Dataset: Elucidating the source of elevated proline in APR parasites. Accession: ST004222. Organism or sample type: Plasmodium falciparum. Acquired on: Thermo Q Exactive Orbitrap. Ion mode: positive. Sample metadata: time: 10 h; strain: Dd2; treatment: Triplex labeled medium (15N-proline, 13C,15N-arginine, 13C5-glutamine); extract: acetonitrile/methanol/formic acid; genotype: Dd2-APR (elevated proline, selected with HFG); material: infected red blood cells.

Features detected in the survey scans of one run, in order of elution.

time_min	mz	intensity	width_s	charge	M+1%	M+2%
6.55	87.399	9.4e5	4	-	-	-
6.55	87.623	8.8e5	3	-	-	-
6.55	87.175	4.3e5	5	-	-	-
6.55	87.734	4.1e5	5	-	-	-
6.55	87.286	2.0e5	4	-	-	-
6.55	84.620	7.3e5	1	-	-	-
6.55	84.618	2.2e5	1	-	-	-
6.55	77.038	2.0e5	2	-	-	-
6.55	87.621	1.9e5	5	-	-	-
6.57	84.506	8.2e5	1	-	-	-
6.57	98.984	1.7e5	4	-	-	-
6.57	728.560	6.0e5	4	1	51	-
6.57	84.396	3.1e5	1	-	-	-
6.57	426.359	4.7e5	4	-	-	-
6.57	86.065	3.9e5	4	-	-	-
6.58	726.545	2.1e5	3	1	41	-
6.58	86.177	1.8e5	4	-	-	-
6.58	84.283	3.7e5	1	-	-	-
6.59	770.571	1.1e6	6	1	48	-
6.59	761.532	2.5e5	2	-	-	-
6.59	714.544	2.4e5	7	-	-	-
6.59	77.038	1.7e5	1	-	-	-
6.60	716.560	6.8e5	6	1	46	-
6.60	761.116	3.8e5	2	1	72	-
6.60	760.791	2.6e5	2	-	-	-
6.60	84.731	7.7e5	7	-	-	-
6.60	760.034	6.8e5	3	3	72	-
6.60	760.827	4.0e5	4	-	-	-
6.60	172.957	3.1e5	2	-	-	-
6.60	154.991	3.1e5	1	-	-	-
6.60	98.984	2.2e5	7	-	-	-
6.61	190.144	8.2e5	8	-	-	-
6.61	760.056	5.4e5	4	-	-	-
6.61	761.662	5.2e5	7	-	-	-
6.61	190.395	3.7e5	7	-	-	-
6.61	189.641	2.3e5	7	-	-	-
6.61	84.618	1.1e6	7	-	-	-
6.61	84.283	6.3e5	6	-	-	-
6.62	87.399	1.7e5	2	-	-	-
6.63	84.060	5.6e5	7	-	-	-
6.63	83.062	3.2e5	2	-	-	-
6.63	104.107	2.3e5	7	-	-	-
6.63	84.059	1.9e5	7	-	-	-
6.63	82.951	8.1e5	7	-	-	-
6.63	704.559	3.4e5	5	-	-	-
6.63	82.949	2.5e5	7	-	-	-
6.64	159.970	8.1e5	1	-	-	-
6.64	83.175	2.2e5	2	-	-	-
6.64	110.020	4.8e5	2	-	-	-
6.64	83.062	3.5e5	5	-	-	-
6.64	738.582	2.3e5	4	-	-	-
6.64	732.044	2.0e5	3	-	-	-
6.65	742.539	1.0e6	8	1	48	-
6.65	81.505	8.3e5	6	-	-	-
6.65	400.343	1.7e5	4	-	-	-
6.65	80.059	2.6e5	4	-	-	-
6.66	81.729	1.2e6	6	-	-	-
6.66	81.392	5.4e5	6	-	-	-
6.66	718.575	4.6e5	6	1	50	-
6.66	183.640	2.9e5	6	-	-	-
6.66	735.087	2.6e5	3	-	-	-
6.66	81.840	2.5e5	3	-	-	-
6.66	86.065	1.8e5	2	-	-	-
6.66	120.081	8.8e5	2	-	-	-
6.66	81.616	7.1e5	6	-	-	-
6.66	81.728	3.6e5	6	-	-	-
6.66	81.170	2.9e5	5	-	-	-
6.66	690.545	2.8e5	4	-	-	-
6.66	183.989	2.0e5	2	-	-	-
6.66	761.824	1.9e5	4	-	-	-
6.66	723.565	1.9e5	6	-	-	-
6.67	737.580	1.2e6	6	-	-	-
6.67	77.038	2.5e5	3	-	-	-
6.67	762.145	2.1e5	3	-	-	-
6.67	305.900	2.2e5	2	-	-	-
6.67	287.889	2.0e5	2	-	-	-
6.67	80.172	1.9e5	2	-	-	-
6.67	154.991	1.8e5	3	-	-	-
6.68	166.087	1.0e6	5	1	16	-
6.68	716.524	2.2e5	5	1	51	-
6.68	261.110	1.7e5	2	-	-	-
6.68	120.081	1.0e6	4	-	-	-
6.68	80.060	4.6e5	5	-	-	-
6.68	709.548	3.2e5	5	-	-	-
6.69	184.141	1.9e5	4	-	-	-
6.69	80.172	1.8e5	2	-	-	-
6.69	761.053	1.7e5	3	-	-	-
6.69	260.107	9.0e5	9	-	-	-
6.69	702.508	2.8e5	4	1	57	-
6.69	778.537	2.2e5	5	-	-	-
6.69	109.092	1.9e5	5	-	-	-
6.70	78.503	7.4e5	5	-	-	-
6.70	78.614	3.1e5	5	-	-	-
6.70	78.279	2.0e5	2	-	-	-
6.70	81.840	1.8e5	3	-	-	-
6.70	734.041	1.7e5	3	-	-	-
6.70	113.964	3.5e5	6	-	-	-
6.70	223.989	2.4e5	2	-	-	-
6.70	180.990	2.3e5	2	-	-	-
6.70	78.502	2.2e5	5	-	-	-
6.70	77.038	2.0e5	1	-	-	-
6.70	766.536	1.7e5	3	-	-	-
6.71	138.996	7.5e5	3	-	-	-
6.71	139.988	3.7e5	2	-	-	-
6.71	157.110	2.9e5	3	-	-	-
6.71	328.916	1.8e5	2	-	-	-
6.71	690.508	2.8e5	5	1	70	-
6.72	755.541	6.8e5	9	-	-	-
6.72	81.169	1.8e5	2	-	-	-
6.72	77.038	2.2e5	3	-	-	-
6.72	740.521	1.7e5	5	-	-	-
6.73	768.553	5.3e5	8	1	67	-
6.73	714.506	2.3e5	4	1	42	-
6.74	752.521	2.4e5	4	1	62	-
6.74	726.506	3.2e5	6	1	46	-
6.74	218.101	4.5e5	4	-	-	-
6.74	776.580	3.6e5	4	1	34	28
6.75	700.490	3.7e5	4	1	39	-
6.75	676.493	2.0e5	3	-	-	-
6.75	118.065	8.6e5	6	-	-	-
6.75	301.286	2.5e5	9	1	23	-
6.78	165.055	4.2e5	4	1	10	-
6.78	182.082	9.3e5	4	1	12	-
6.78	226.045	2.5e5	4	-	-	-
6.78	136.076	3.3e5	4	1	9	-
6.78	77.038	2.4e5	1	-	-	-
6.79	101.071	1.1e6	13	1	6	-
6.79	406.133	5.8e5	5	1	17	-
6.82	118.065	9.1e5	4	-	-	-
6.82	308.128	2.0e5	5	1	16	-
6.82	292.133	1.3e6	5	1	12	-
6.82	365.278	7.0e5	5	1	21	-
6.84	343.296	3.7e5	5	1	20	-
6.84	146.981	9.3e5	7	-	-	-
6.84	88.076	2.5e5	18	-	-	-
6.85	250.178	2.5e5	9	-	-	-
6.85	130.159	1.9e5	25	1	12	-
6.86	146.166	4.8e5	9	1	9	-
6.86	123.092	2.4e5	24	-	-	-
6.86	87.055	2.0e5	7	-	-	-
6.87	130.109	2.2e5	12	-	-	-
6.87	246.091	5.3e5	6	-	-	-
6.87	90.091	1.7e5	9	-	-	-
6.88	74.096	9.8e5	9	-	-	-
6.89	304.895	1.7e5	11	-	-	-
6.90	118.065	8.6e5	6	-	-	-
6.90	113.964	3.6e5	5	-	-	-
6.90	121.966	3.1e5	8	-	-	-
6.90	172.957	2.2e5	1	-	-	-
6.90	103.956	1.9e5	8	-	-	-
6.90	180.990	1.9e5	5	-	-	-
6.90	146.981	9.3e5	1	-	-	-
6.90	159.970	9.1e5	5	-	-	-
6.90	192.160	2.4e5	5	1	10	-
6.92	176.066	6.5e5	3	1	8	-
6.93	74.096	9.7e5	3	-	-	-
6.94	118.065	8.8e5	2	-	-	-
6.94	125.000	3.9e5	2	-	-	-
6.94	434.307	1.7e5	2	2	47	-
6.96	125.000	5.3e5	4	-	-	-
6.96	679.475	2.9e5	5	-	-	-
6.96	527.251	1.9e5	9	1	31	-
6.97	700.454	2.4e5	6	1	43	-
6.98	678.472	7.4e5	6	-	-	-
6.98	787.669	2.8e5	5	1	47	14
6.98	694.467	1.9e5	4	1	38	-
6.98	785.654	4.9e5	5	-	-	-
6.99	77.038	2.4e5	20	-	-	-
7.00	150.059	2.9e5	5	1	8	-
7.00	698.438	1.9e5	6	-	-	-
7.00	786.658	2.4e5	5	-	-	-
7.01	118.065	8.5e5	6	-	-	-
7.01	676.456	5.4e5	6	-	-	-
7.01	228.098	4.5e5	5	-	-	-
7.03	677.459	2.3e5	6	-	-	-
7.03	292.133	2.0e5	5	1	13	-
7.04	759.638	4.5e5	5	1	58	14
7.04	757.623	5.7e5	5	1	45	-
7.05	176.066	6.6e5	5	1	8	-
7.05	664.456	2.4e5	6	1	40	11
7.05	733.620	6.5e5	7	1	46	-
7.06	118.066	7.7e5	2	-	-	-
7.07	228.069	2.0e5	28	-	-	-
7.07	165.114	4.5e5	11	1	10	-
7.07	278.117	3.5e5	4	1	13	-
7.08	101.079	5.4e5	1	-	-	-
7.08	666.435	4.1e5	4	-	-	-
7.10	90.977	7.2e5	3	-	-	-
7.11	672.422	4.9e5	7	1	38	-
7.13	753.589	9.8e5	6	1	49	-
7.13	118.065	8.8e5	5	-	-	-
7.13	104.107	6.9e5	1	-	-	-
7.13	728.574	6.0e5	8	-	-	-
7.13	715.576	1.7e5	4	1	50	-
7.14	77.038	2.2e5	4	-	-	-
7.14	717.592	1.0e6	3	1	46	-
7.15	751.574	6.8e5	5	1	45	-
7.16	740.577	3.6e5	4	1	22	-
7.16	78.285	1.9e5	3	-	-	-
7.17	304.895	2.0e5	5	-	-	-
